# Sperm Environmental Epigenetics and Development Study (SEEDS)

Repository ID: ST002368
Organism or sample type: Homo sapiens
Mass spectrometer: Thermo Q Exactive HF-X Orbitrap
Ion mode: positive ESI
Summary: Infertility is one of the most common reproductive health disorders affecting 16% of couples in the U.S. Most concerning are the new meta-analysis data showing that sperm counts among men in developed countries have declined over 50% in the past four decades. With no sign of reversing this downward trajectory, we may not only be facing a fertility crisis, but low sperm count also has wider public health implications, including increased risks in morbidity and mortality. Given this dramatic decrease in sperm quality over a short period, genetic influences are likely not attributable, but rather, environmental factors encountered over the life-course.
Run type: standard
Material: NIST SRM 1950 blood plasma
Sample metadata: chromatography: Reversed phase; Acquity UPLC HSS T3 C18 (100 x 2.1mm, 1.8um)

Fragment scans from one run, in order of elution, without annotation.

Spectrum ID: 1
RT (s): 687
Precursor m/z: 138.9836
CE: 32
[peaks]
51.9192,87%;55.8938,92%;55.9482,90%;71.0035,97%;78.9168,95%
107.0303,90%;121.0686,93%;123.8665,100%;127.0984,89%

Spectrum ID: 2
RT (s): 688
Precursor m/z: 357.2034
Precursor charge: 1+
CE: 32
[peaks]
357.2037,100%

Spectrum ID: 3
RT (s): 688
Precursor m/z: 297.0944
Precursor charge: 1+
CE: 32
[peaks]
73.0463,12%;181.0821,14%;225.0753,10%;253.8641,14%;265.0190,24%
266.9900,26%;268.8217,10%;281.0517,61%;283.0296,100%;285.0446,16%

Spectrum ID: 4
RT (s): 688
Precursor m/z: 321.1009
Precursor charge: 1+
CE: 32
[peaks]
204.8732,4%;206.8913,5%;222.8836,7%;231.0738,5%;275.0734,8%
289.0749,100%;307.0846,69%

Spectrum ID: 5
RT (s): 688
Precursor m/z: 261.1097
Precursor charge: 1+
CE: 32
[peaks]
84.9598,49%;135.0129,100%;153.0227,55%;169.9253,46%;186.9278,41%
201.0432,62%;204.9390,36%;214.9602,92%;229.0754,37%;247.0555,43%

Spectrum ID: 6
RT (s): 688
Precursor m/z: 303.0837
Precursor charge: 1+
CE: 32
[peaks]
84.9599,20%;149.0237,17%;239.0968,38%;256.8420,20%;257.1091,100%
270.9153,25%;274.8562,32%;275.1186,21%;288.9251,49%;303.0839,44%

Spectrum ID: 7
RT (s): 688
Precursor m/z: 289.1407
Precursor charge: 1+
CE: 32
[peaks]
84.9605,16%;116.9859,18%;143.0028,10%;158.9976,21%;173.0138,20%
174.9920,15%;242.9305,18%;257.1139,100%;275.0763,94%;289.1394,66%

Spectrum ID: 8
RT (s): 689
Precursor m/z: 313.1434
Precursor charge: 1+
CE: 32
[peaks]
80.9477,5%;84.9599,5%;91.0542,34%;149.0238,20%;265.0196,6%
281.0522,24%;283.0288,15%;296.9532,9%;297.0407,7%;299.0620,100%

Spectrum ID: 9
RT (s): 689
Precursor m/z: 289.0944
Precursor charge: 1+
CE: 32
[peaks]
84.9596,9%;116.9848,22%;143.0004,9%;158.9964,17%;173.0107,22%
174.9903,13%;189.0058,12%;242.9297,10%;257.1139,100%;275.0767,90%

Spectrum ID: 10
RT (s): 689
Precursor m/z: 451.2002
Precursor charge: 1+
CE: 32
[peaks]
84.9597,20%;142.8732,8%;329.1767,8%;355.1614,11%;357.1750,11%
373.1681,15%;391.1833,13%;419.1746,43%;437.1832,100%

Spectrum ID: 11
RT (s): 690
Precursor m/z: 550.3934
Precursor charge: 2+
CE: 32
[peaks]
203.8833,94%;349.8222,69%;445.7727,69%;467.9050,100%;495.9130,83%
496.0992,77%;566.8356,90%;991.9713,74%

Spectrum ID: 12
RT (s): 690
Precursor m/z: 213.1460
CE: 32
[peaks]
84.9599,10%;88.0757,20%;106.9809,8%;134.9749,12%;168.9742,15%
182.9902,9%;183.9114,31%;198.9892,31%;201.9223,12%;213.1484,100%

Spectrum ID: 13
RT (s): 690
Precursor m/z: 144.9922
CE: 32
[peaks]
84.9598,100%;88.0758,2%;98.9866,10%;99.0434,6%;100.9580,4%
102.9704,7%;116.9979,5%;117.0693,2%

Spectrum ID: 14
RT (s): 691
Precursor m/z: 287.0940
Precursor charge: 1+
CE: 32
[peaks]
72.9371,5%;84.9600,12%;202.8720,6%;218.8681,5%;220.8853,10%
243.0695,16%;255.0673,40%;258.8810,7%;271.0651,7%;273.0775,100%

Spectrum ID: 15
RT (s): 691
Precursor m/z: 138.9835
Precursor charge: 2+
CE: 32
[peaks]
54.7913,100%;62.0772,91%;74.9422,75%;85.1532,80%

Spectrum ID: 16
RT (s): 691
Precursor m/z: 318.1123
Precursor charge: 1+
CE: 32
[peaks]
55.9348,13%;72.9371,19%;84.9600,16%;128.9637,18%;202.8728,34%
216.2064,17%;218.8694,32%;220.8817,22%;286.0855,100%;304.0965,67%

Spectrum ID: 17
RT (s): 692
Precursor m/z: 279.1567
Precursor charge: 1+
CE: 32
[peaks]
84.9597,35%;91.0540,18%;143.8821,15%;149.0236,80%;165.0905,35%
208.8812,15%;214.9168,17%;232.9286,34%;233.0681,14%;279.1579,100%

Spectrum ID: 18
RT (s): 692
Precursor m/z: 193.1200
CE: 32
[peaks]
72.9373,22%;84.9598,100%;116.9624,23%;132.9575,41%;133.0174,28%
146.9680,23%;160.9528,18%;161.0122,98%;178.9653,16%;179.0230,37%

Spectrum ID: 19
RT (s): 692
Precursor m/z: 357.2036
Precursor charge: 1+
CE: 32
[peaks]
52.9286,5%;202.8764,10%;290.9629,7%;357.2046,100%

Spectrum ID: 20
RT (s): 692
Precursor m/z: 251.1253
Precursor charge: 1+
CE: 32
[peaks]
84.9599,20%;98.9843,29%;143.0004,21%;161.0109,32%;173.0115,67%
188.9706,57%;206.9812,100%;218.9802,44%;233.1157,30%;236.9887,68%

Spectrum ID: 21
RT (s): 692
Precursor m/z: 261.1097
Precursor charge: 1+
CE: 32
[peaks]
84.9598,47%;133.0166,37%;135.0132,100%;153.0238,54%;169.9255,46%
185.9274,35%;186.9288,41%;201.0432,54%;204.9387,41%;214.9602,73%

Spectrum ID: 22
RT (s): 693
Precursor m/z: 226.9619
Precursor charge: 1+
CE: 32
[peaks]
84.9598,100%;90.9767,19%;134.9589,15%;180.9648,14%;182.9907,14%
194.9336,9%;195.0991,45%;209.1142,27%;209.1543,47%;212.9456,82%

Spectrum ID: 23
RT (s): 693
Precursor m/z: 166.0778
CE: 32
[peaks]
74.9377,12%;84.9598,16%;91.9399,27%;92.9482,11%;104.9485,84%
104.9635,11%;105.9654,13%;106.9639,100%;152.9695,18%;166.0766,21%

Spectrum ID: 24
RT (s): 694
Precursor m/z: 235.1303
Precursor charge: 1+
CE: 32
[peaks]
84.9595,22%;140.8950,12%;145.0174,12%;189.0436,29%;206.9282,14%
207.0535,32%;220.9037,14%;220.9879,14%;221.0326,14%;235.1292,100%

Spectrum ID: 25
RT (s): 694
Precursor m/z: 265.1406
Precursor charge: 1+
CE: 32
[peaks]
84.9597,53%;146.9747,29%;202.9845,77%;206.8666,25%;208.8843,42%
220.9976,100%;227.9509,48%;232.9959,46%;237.9087,64%;251.0085,51%

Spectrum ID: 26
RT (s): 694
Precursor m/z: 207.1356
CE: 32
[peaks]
84.9600,55%;99.0804,31%;128.9567,36%;146.9678,70%;146.9962,47%
160.9460,33%;164.9791,27%;178.9574,82%;192.9704,84%;207.1377,100%

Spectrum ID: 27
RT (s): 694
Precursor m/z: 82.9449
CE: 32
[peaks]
55.0546,100%;56.0496,25%

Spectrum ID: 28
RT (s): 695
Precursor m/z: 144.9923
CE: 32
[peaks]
71.9522,3%;84.9598,100%;86.9427,2%;88.0756,2%;98.9868,9%
99.0439,5%;100.9588,5%;102.9703,11%;116.9981,5%;117.0708,2%

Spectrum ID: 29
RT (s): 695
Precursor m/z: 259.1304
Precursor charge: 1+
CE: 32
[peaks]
84.9597,28%;168.9243,22%;185.9280,21%;203.9386,30%;212.9465,36%
213.9598,26%;218.8669,17%;231.9690,18%;245.0475,18%;259.1305,100%

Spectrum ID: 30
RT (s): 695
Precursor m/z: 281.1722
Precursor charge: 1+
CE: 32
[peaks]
81.0701,43%;82.9452,47%;84.9598,53%;180.8864,40%;190.8713,58%
204.0887,45%;208.8841,100%;252.8840,73%;266.9149,51%;267.0009,45%

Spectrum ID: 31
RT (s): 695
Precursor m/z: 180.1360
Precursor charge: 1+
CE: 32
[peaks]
84.9597,100%;87.9440,4%;88.9524,4%;100.9536,9%;102.9684,7%
116.9861,14%;134.9971,4%;145.9670,4%;149.0235,4%;180.1374,17%

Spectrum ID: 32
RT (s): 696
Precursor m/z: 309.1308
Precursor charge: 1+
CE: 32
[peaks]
72.9372,1%;190.8727,1%;208.8824,2%;218.8681,1%;236.8776,1%
262.8873,1%;309.1305,100%

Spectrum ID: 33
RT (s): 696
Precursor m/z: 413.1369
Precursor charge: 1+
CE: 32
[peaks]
142.9387,100%;301.1412,4%;413.1417,3%

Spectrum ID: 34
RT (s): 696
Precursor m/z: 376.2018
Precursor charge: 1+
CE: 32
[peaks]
75.0104,1%;112.1483,1%;120.0834,1%;181.9457,1%;186.0793,1%
191.8743,1%;315.1869,3%;331.1821,2%;344.1729,3%;376.2020,100%

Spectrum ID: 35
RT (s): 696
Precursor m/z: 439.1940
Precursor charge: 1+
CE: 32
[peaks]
56.9650,12%;136.9221,24%;154.9323,26%;172.9437,14%;217.0317,15%
327.1636,42%;345.1740,30%;363.1842,12%;407.1195,45%;425.1308,100%

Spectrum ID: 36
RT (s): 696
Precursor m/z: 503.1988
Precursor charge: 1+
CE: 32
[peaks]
136.9226,27%;154.9323,26%;172.9434,15%;186.9583,13%;271.2067,14%
327.1622,20%;345.1727,20%;407.1197,28%;425.1306,98%;443.1416,100%

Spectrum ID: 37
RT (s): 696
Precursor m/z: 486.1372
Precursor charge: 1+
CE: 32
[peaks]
121.1016,39%;199.1114,24%;242.2037,8%;252.1878,11%;255.1733,14%
270.1976,100%;324.1210,7%;342.1329,15%;422.0861,30%;440.1107,8%

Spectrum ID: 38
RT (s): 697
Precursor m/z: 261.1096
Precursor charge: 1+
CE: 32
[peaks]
84.9595,85%;135.0131,98%;153.0235,69%;168.0091,45%;201.0435,84%
204.9391,82%;214.9605,100%;220.8809,43%;246.9353,51%;247.0500,49%

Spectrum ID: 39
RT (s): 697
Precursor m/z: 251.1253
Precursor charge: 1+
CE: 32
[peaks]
84.9596,24%;161.0103,38%;173.0112,52%;188.9703,62%;191.0604,20%
206.9803,100%;218.9787,35%;219.0189,27%;223.0691,24%;236.9902,65%

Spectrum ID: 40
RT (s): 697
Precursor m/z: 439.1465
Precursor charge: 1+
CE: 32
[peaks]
56.9652,10%;136.9218,21%;154.9326,19%;172.9428,11%;309.1543,4%
327.1634,36%;345.1744,29%;363.1853,10%;407.1205,45%;425.1309,100%

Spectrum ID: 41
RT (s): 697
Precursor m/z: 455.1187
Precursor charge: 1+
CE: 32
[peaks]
253.1951,12%;271.2069,5%;323.1105,5%;343.1360,100%;361.1463,16%
391.1451,7%;409.1511,8%;423.0906,26%;427.1589,11%;441.0983,18%

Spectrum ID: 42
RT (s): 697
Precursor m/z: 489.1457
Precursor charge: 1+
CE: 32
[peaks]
265.0492,12%;312.1004,25%;317.0657,21%;325.1102,42%;327.1238,94%
345.1354,90%;363.1445,12%;425.1290,40%;443.1099,100%;461.1103,49%

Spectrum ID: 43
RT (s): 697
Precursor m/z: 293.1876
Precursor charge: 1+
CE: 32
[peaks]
84.9602,22%;164.9218,14%;174.9043,9%;202.8720,12%;218.8690,14%
220.8817,29%;230.8890,11%;248.9012,30%;279.9196,14%;293.1900,100%

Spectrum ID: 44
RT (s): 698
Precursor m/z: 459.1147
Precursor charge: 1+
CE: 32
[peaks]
265.1591,23%;283.1672,44%;314.0979,33%;319.0663,22%;327.1116,41%
329.1205,100%;347.1310,99%;356.9120,18%;427.1268,32%;445.1106,58%

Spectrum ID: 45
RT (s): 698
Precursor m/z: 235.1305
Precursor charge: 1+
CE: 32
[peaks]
84.9600,27%;163.0295,23%;175.1125,13%;179.1052,18%;188.9671,19%
189.0462,22%;202.9832,13%;206.9264,13%;207.0549,45%;235.1289,100%

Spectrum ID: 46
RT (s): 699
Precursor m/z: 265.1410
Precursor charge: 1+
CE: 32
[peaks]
84.9599,87%;176.9014,35%;190.9875,40%;202.9860,89%;220.9961,100%
227.9532,60%;232.9991,38%;234.9608,36%;237.9100,85%;251.0087,65%

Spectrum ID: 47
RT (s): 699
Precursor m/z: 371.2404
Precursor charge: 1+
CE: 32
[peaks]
80.9472,2%;322.9522,3%;349.4112,2%;371.2413,100%

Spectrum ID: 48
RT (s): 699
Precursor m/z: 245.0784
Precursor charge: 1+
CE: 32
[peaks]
84.9601,31%;183.9123,100%;199.9444,28%;201.9217,28%;213.9595,33%
217.9536,45%;218.8690,37%;220.8839,31%;231.0445,32%;245.0805,69%

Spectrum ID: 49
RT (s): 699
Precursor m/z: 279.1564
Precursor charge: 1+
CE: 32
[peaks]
80.9480,9%;84.9598,34%;149.0237,82%;190.8721,9%;208.8831,13%
232.9278,30%;233.0695,17%;235.0159,11%;251.0782,12%;279.1558,100%

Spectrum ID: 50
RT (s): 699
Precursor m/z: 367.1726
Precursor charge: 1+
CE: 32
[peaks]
80.9472,74%;121.0642,54%;123.0409,100%;137.0572,59%;249.3101,48%

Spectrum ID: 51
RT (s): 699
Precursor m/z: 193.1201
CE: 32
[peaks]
72.9375,21%;84.9598,100%;115.0070,16%;116.9625,24%;132.9578,37%
133.0174,30%;146.9674,25%;160.9523,16%;161.0122,93%;179.0227,37%

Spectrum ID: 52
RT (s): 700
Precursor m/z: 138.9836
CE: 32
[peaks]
100.2507,100%

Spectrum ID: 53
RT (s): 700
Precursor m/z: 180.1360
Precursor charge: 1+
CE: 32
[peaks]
70.9422,4%;84.9598,100%;88.9522,6%;100.9519,7%;102.9693,9%
116.9859,15%;127.9561,4%;134.9960,4%;145.9672,4%;149.0227,4%

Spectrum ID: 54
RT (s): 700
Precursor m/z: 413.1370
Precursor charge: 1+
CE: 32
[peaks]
142.9387,100%;189.0162,8%;301.1409,29%

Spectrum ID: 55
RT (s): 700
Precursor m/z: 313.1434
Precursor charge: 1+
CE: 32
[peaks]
91.0544,39%;95.0863,6%;149.0236,23%;220.8824,7%;265.0231,6%
281.0526,24%;283.0311,15%;296.9551,5%;297.0460,6%;299.0615,100%

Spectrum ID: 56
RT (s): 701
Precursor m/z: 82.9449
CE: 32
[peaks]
55.0546,100%;56.0498,27%;82.9454,10%

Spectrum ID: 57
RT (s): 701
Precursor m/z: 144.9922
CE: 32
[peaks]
71.9515,2%;84.9598,100%;88.0753,3%;98.9868,10%;99.0445,7%
100.9584,5%;102.9706,10%;116.9977,6%;127.0399,2%;143.1179,2%

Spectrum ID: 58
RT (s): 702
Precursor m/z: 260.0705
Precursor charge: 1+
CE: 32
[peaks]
55.9347,15%;167.9174,20%;168.9249,87%;183.9127,16%;185.9276,77%
186.9352,32%;203.9380,85%;213.9593,100%;227.9802,16%;231.9707,55%

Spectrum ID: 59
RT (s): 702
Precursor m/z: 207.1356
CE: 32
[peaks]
84.9595,69%;99.0806,41%;128.9573,50%;146.9674,82%;146.9959,59%
160.9468,40%;164.9777,30%;178.9579,99%;192.9698,100%;207.1374,74%

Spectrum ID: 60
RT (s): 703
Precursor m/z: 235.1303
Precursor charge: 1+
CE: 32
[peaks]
84.9596,32%;149.0605,13%;163.0279,18%;177.0909,13%;188.9695,14%
189.0436,21%;203.0589,15%;206.9271,20%;207.0541,28%;235.1298,100%

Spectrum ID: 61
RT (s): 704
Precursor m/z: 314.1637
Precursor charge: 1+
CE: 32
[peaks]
256.1581,3%;264.1265,6%;282.1377,70%;300.0715,3%;300.1480,100%
314.1628,8%

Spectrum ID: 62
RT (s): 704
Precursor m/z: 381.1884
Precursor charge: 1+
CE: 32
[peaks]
80.9475,3%;82.9587,3%;100.1119,15%;381.1885,100%

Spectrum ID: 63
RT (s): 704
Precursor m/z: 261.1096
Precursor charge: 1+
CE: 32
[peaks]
84.9600,64%;135.0140,100%;153.0240,48%;169.9252,43%;186.9314,42%
201.0461,63%;204.9410,38%;214.9626,58%;232.9721,49%;247.0517,38%

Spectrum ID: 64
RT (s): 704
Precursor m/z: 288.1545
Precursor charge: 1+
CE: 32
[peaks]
80.9483,2%;84.9593,7%;94.8932,2%;99.0436,7%;109.8856,2%
199.1662,3%;219.8692,3%;221.8824,3%;288.1542,100%

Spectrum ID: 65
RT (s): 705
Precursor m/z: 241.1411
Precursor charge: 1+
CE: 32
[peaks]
105.0340,2%;181.0860,100%;181.1138,2%;183.9124,9%;201.9227,3%
223.0964,17%;227.9369,2%;241.1397,19%

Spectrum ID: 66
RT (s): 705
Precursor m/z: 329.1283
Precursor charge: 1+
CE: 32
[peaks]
98.9843,37%;182.9980,19%;201.0057,22%;235.0651,32%;253.0271,19%
253.0825,100%;271.0868,31%;295.0870,17%;297.0581,28%;297.1220,18%

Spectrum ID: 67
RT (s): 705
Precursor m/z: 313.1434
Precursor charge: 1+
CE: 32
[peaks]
91.0544,36%;149.0238,17%;253.0775,7%;255.0768,10%;265.0244,6%
281.0504,20%;283.0309,13%;296.9576,8%;297.0443,5%;299.0615,100%

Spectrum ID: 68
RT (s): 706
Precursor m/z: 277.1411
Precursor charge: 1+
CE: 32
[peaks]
72.9367,3%;84.9592,3%;203.0863,5%;208.8838,7%;231.0814,5%
235.1678,3%;259.0739,5%;262.9362,4%;263.0636,3%;277.1388,100%

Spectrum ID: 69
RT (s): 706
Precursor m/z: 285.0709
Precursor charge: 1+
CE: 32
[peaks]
84.9601,14%;140.9828,4%;182.9952,10%;201.0047,7%;238.8730,7%
241.0814,100%;243.0143,4%;253.0252,11%;256.8800,5%;285.0692,73%

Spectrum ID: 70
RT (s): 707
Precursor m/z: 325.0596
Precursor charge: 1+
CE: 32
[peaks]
56.9650,7%;202.8719,14%;218.8690,8%;220.8837,12%;235.0637,21%
253.0750,100%;271.0862,27%;296.9501,12%;297.0663,20%;308.9694,6%

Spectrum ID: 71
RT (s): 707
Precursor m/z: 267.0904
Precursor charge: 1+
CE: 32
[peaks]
56.9651,10%;84.9591,3%;181.0535,9%;199.0623,4%;209.0814,3%
235.0639,15%;235.1284,41%;249.1464,11%;253.0747,100%;253.1282,3%

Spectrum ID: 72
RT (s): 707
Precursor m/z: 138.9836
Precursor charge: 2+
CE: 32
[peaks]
90.0376,100%;241.9189,81%

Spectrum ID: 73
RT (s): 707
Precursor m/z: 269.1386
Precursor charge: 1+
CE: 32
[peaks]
84.9599,9%;173.0113,6%;173.0484,6%;189.0047,7%;195.1018,100%
210.9352,8%;222.9026,7%;237.1164,14%;241.0739,9%;255.0809,5%

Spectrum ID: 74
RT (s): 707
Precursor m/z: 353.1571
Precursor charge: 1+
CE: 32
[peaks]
184.0794,1%;267.1216,1%;282.1820,1%;320.8994,1%;324.9470,1%
353.1560,100%

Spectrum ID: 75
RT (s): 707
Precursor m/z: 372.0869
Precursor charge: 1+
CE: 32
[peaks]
55.9347,50%;72.9366,23%;80.9476,26%;92.1176,21%;222.0323,24%
238.0668,100%;245.0080,25%;322.0215,25%;340.0547,47%;358.0730,20%

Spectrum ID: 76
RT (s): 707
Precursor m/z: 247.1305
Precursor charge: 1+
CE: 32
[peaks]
84.9594,10%;158.9278,7%;183.9130,7%;184.9116,13%;189.0175,7%
201.0155,7%;219.0260,14%;232.9261,15%;233.0430,17%;247.1300,100%

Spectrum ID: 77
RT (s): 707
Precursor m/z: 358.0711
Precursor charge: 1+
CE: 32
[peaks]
215.8646,44%;222.0345,74%;253.0730,46%;254.0790,100%;298.0731,57%
311.8899,81%;329.8984,52%

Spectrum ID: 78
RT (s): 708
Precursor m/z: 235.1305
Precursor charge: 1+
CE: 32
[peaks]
56.9649,4%;84.9596,6%;140.8942,2%;179.1071,2%;189.0439,6%
202.8968,2%;206.9284,2%;207.0518,6%;220.9061,3%;235.1299,100%

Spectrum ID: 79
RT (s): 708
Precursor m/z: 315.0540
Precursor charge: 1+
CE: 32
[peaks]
56.9651,32%;70.9806,28%;72.9597,9%;84.9598,27%;241.0562,15%
257.0490,12%;259.0717,10%;260.0370,15%;305.0696,90%;315.0540,100%

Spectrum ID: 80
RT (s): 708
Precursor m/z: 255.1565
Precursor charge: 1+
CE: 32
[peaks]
84.9599,29%;139.0742,17%;181.0862,100%;195.1020,25%;195.1398,44%
196.9218,10%;223.0967,23%;240.9430,15%;241.0428,14%;255.1574,36%

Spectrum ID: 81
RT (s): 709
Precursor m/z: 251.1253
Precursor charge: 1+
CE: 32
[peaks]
84.9605,37%;161.0113,32%;173.0115,54%;188.9698,46%;206.9786,63%
218.9806,35%;223.0626,71%;236.9903,46%;241.0766,40%;251.1242,100%

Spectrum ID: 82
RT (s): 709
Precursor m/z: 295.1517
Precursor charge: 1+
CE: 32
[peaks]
159.0140,64%;190.8737,59%;208.8826,99%;218.8689,43%;236.8774,88%
248.9048,47%;250.8939,100%;254.8903,42%;268.9046,59%;281.9146,48%

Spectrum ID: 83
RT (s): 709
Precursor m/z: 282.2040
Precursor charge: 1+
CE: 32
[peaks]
250.1779,100%;282.2042,59%

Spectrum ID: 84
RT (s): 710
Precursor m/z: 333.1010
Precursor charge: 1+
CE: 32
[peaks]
56.9651,19%;70.9805,14%;185.0965,46%;259.0205,24%;261.0413,28%
275.0691,16%;305.0751,100%;307.0472,15%;315.0548,28%;323.0806,58%

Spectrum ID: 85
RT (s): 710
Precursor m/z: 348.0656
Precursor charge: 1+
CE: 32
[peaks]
84.9597,6%;171.0809,8%;184.0883,66%;185.0962,41%;186.1039,100%
302.0352,7%;306.0742,17%;316.0569,46%;324.0815,9%;334.0695,7%

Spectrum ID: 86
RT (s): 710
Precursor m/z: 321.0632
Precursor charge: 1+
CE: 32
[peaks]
170.0742,5%;184.0900,4%;185.0965,100%;186.1001,4%;233.0114,6%
259.0269,26%;287.0216,8%;305.0326,32%;307.0467,34%;319.0141,5%

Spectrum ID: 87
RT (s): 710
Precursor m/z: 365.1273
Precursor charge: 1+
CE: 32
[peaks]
56.9647,9%;70.9804,8%;185.0967,24%;218.8689,14%;287.0589,10%
305.0699,100%;319.0845,13%;323.0791,53%;336.9326,24%;337.0919,8%

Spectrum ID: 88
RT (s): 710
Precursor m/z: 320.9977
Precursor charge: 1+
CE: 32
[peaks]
170.0740,5%;184.0889,6%;185.0962,100%;259.0258,26%;261.0252,5%
287.0211,9%;305.0312,30%;307.0466,33%;319.0122,6%;320.9935,18%

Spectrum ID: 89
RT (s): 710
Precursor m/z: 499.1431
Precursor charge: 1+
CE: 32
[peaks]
70.9811,35%;305.0702,63%;323.0837,43%;499.1415,100%

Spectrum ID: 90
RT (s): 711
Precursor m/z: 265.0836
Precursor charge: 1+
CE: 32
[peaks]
167.0857,100%

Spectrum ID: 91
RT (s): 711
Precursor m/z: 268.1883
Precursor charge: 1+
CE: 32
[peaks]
84.9595,2%;222.9002,1%;236.1323,2%;250.1777,57%;250.2659,1%
268.1887,100%

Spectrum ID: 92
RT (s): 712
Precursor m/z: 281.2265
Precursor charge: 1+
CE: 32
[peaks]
95.0857,2%;149.1326,4%;157.1011,4%;159.1174,4%;171.1178,2%
185.1320,3%;199.1485,3%;211.1497,2%;250.1778,100%;281.2285,49%

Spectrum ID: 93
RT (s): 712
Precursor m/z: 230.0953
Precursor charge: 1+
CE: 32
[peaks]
84.9594,3%;170.0734,6%;185.0963,100%;186.1002,4%;199.0201,3%
217.0318,4%

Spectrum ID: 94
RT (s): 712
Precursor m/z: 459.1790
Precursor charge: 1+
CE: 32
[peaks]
142.9388,100%;142.9643,5%;167.0854,5%;234.1317,4%;304.0715,4%
449.0015,5%

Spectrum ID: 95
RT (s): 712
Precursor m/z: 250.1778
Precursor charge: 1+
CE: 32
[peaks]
250.1778,100%

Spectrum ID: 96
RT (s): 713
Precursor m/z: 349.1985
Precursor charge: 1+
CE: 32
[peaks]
80.9472,1%;90.0911,2%;158.0509,1%;167.0852,4%;331.1128,2%
335.0986,4%;349.1961,100%

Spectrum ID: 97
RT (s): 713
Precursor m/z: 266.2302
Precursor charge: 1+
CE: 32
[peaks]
84.9596,2%;167.0859,16%;168.0891,100%;168.1138,2%;219.8984,2%
234.2041,86%;237.9090,5%;248.2197,4%;266.2306,12%

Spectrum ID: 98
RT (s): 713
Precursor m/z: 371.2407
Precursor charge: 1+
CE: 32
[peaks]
53.9444,3%;109.0416,3%;146.0612,3%;167.0869,4%;202.8752,4%
218.8703,4%;304.9436,3%;322.9575,6%;371.2446,100%

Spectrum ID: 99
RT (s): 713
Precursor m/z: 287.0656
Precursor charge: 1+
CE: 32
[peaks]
60.0811,4%;84.9595,11%;118.9716,9%;202.8725,7%;218.8676,7%
220.8830,10%;240.8740,4%;258.8798,7%;273.1015,4%;287.0642,100%

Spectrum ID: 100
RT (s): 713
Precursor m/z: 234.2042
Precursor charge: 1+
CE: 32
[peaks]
55.9345,1%;72.9369,2%;84.9594,2%;90.9474,2%;128.9642,1%
145.0502,4%;174.0517,3%;202.0490,4%;220.0316,2%;234.2041,100%

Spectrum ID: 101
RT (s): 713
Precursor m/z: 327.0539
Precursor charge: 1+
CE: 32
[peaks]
98.9846,13%;167.0858,48%;241.0875,9%;263.1076,10%;279.1029,7%
281.1177,54%;294.2044,4%;297.1153,8%;299.1277,100%;313.1369,5%

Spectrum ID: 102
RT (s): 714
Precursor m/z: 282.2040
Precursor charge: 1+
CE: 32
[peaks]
250.1778,100%;282.2043,55%

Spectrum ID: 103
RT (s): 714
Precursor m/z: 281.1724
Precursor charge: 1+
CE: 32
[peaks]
55.9343,5%;84.9599,8%;165.0877,6%;208.8833,7%;226.8891,5%
250.1233,7%;250.1780,100%;252.8852,4%;253.8835,4%;281.1743,36%

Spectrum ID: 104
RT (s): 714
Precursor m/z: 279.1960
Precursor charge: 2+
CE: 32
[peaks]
84.9603,33%;149.0235,100%;208.8840,19%;214.9171,20%;232.9266,39%
233.0686,30%;242.2115,45%;265.9409,20%;266.1451,23%;284.1523,57%

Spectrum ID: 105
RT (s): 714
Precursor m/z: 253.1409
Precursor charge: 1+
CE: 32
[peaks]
84.9597,67%;98.9847,14%;159.1176,11%;163.0095,11%;175.0070,17%
220.9349,9%;221.1526,10%;238.9467,37%;244.0414,9%;253.1384,100%

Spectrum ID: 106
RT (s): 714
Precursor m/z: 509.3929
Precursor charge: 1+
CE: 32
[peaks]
52.9478,14%;56.0216,14%;216.2561,24%;250.1775,100%;282.2025,98%
302.7738,18%

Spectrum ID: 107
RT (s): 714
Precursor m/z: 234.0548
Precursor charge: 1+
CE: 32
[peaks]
55.9347,25%;72.9372,35%;84.9596,39%;90.9473,30%;142.9791,28%
145.0497,72%;156.0414,26%;173.0486,29%;174.0527,67%;202.0480,100%

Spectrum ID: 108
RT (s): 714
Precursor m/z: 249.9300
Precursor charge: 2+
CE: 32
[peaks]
62.5404,100%;62.5477,76%

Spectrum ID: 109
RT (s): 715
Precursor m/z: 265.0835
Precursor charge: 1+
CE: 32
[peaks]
84.9597,10%;167.0858,100%;202.9849,11%;220.9934,16%;227.9517,6%
232.9950,8%;233.2034,13%;236.9575,6%;237.9088,8%;251.0082,8%

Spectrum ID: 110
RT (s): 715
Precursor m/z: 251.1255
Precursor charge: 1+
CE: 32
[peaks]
80.9477,28%;84.9593,33%;98.9840,36%;161.0117,53%;173.0120,80%
188.9684,68%;206.9811,100%;218.9782,40%;219.0195,38%;236.9899,60%

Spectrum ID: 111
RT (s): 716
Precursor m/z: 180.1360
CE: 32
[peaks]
70.9419,4%;84.9598,100%;88.9524,8%;100.9524,8%;102.9696,14%
116.9858,14%;120.9795,4%;134.9959,8%;145.9670,5%;149.0253,4%

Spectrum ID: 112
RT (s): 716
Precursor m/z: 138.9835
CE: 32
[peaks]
70.4065,100%;86.8748,83%

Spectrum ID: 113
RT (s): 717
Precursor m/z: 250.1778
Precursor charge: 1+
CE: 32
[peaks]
62.5407,1%;250.1779,100%

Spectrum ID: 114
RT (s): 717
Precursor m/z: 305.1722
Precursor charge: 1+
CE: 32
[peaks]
67.9350,4%;201.8662,4%;202.8736,10%;203.8796,4%;218.8683,18%
219.8734,6%;220.8841,18%;234.9003,3%;290.9621,4%;305.1693,100%

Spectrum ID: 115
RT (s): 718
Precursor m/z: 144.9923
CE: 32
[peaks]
71.9521,2%;84.9598,100%;88.0757,3%;98.9867,8%;99.0438,4%
100.9584,4%;102.9704,10%;116.9971,5%;117.0700,2%;143.1185,2%

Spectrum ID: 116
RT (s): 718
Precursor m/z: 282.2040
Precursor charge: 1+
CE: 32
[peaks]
250.1779,100%;282.2042,62%

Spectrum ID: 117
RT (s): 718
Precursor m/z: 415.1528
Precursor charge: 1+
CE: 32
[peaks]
142.9387,100%

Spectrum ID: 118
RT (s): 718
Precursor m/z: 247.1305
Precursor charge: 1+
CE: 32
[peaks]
84.9600,8%;184.9115,10%;201.0802,25%;219.0284,12%;219.0906,100%
232.9279,11%;233.0418,13%;233.1056,8%;237.1013,22%;247.1289,44%
